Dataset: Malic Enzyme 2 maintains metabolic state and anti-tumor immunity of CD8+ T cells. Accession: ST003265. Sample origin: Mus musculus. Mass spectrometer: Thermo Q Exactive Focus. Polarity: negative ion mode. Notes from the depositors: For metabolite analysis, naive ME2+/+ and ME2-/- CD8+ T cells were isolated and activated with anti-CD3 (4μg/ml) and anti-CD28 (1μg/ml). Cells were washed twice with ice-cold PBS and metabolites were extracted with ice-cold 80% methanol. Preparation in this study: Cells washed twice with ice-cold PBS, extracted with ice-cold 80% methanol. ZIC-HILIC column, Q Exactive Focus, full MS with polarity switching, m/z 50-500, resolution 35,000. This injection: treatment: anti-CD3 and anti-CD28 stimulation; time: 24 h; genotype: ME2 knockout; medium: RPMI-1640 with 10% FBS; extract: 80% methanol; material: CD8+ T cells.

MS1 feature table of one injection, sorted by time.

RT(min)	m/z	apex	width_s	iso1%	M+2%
25.60	197.994	9.0e5	35	22	-
25.60	303.200	8.4e5	10	15	-
25.60	321.211	5.7e5	13	20	-
25.60	281.057	5.3e5	7	-	-
25.60	337.237	5.2e5	10	33	-
25.60	485.280	3.2e5	8	24	-
25.60	271.228	3.1e5	17	-	-
25.60	267.233	2.2e5	8	-	-
25.60	254.221	2.1e5	11	-	-
25.60	297.280	2.0e5	7	-	-
25.60	273.093	1.6e5	12	-	-
25.62	241.218	1.8e6	15	21	-
25.62	174.955	1.5e6	12	-	-
25.62	337.206	8.5e5	11	18	-
25.62	353.201	6.2e5	14	23	-
25.62	351.222	5.8e5	9	-	-
25.62	277.218	3.3e5	13	-	-
25.62	441.254	3.0e5	12	-	-
25.62	314.874	2.6e5	13	-	-
25.62	335.052	2.2e5	7	-	-
25.62	529.306	1.8e5	8	-	-
25.62	298.157	1.7e5	11	-	-
25.64	96.970	7.3e5	9	-	-
25.64	299.009	4.5e5	12	-	-
25.64	197.998	3.8e5	40	-	-
25.64	78.959	3.5e5	22	-	-
25.64	338.965	3.0e5	40	-	-
25.64	174.947	2.6e5	41	-	-
25.64	416.888	2.5e5	11	-	-
25.64	226.951	2.5e5	6	-	-
25.64	341.197	2.2e5	12	-	-
25.64	278.944	2.0e5	17	-	-
25.64	188.966	1.9e5	27	-	-
25.64	337.312	1.4e5	23	-	-
25.64	398.932	1.4e5	16	-	-
25.65	334.939	1.5e6	7	17	-
25.65	178.984	1.4e6	23	8	10
25.65	96.978	9.9e5	30	-	-
25.65	370.870	9.5e5	6	-	-
25.65	283.269	5.2e5	7	-	-
25.65	257.961	4.5e5	10	-	-
25.65	358.976	3.5e5	10	-	-
25.65	294.889	3.4e5	8	-	-
25.65	311.902	3.3e5	6	-	-
25.65	258.958	3.3e5	7	-	-
25.65	254.907	3.2e5	26	-	-
25.65	179.984	2.5e5	28	-	-
25.65	316.929	2.4e5	6	-	-
25.65	356.921	2.2e5	37	-	-
25.65	312.900	2.0e5	7	-	-
25.65	274.972	1.8e5	38	-	-
25.65	430.837	1.7e5	6	-	-
25.65	172.953	1.7e5	8	-	-
25.67	268.998	1.8e5	16	-	-
25.67	83.036	1.7e5	36	-	-
25.68	126.905	3.5e5	3	-	-
25.68	280.998	1.7e5	18	-	-
25.70	96.978	8.5e5	4	-	-
25.71	159.010	8.8e5	27	-	-
25.73	201.020	1.0e6	41	-	-
25.76	96.978	6.4e5	6	-	-
25.77	146.966	8.2e5	6	-	-
25.77	218.977	4.2e5	29	-	-
25.80	73.030	7.2e5	6	-	-
25.80	279.922	2.0e5	14	-	-
25.82	180.992	4.6e5	11	-	-
25.85	89.025	1.3e6	8	-	-
25.91	106.041	9.4e5	4	-	-
25.91	134.973	6.9e5	39	-	-
25.93	73.030	6.8e5	4	-	-
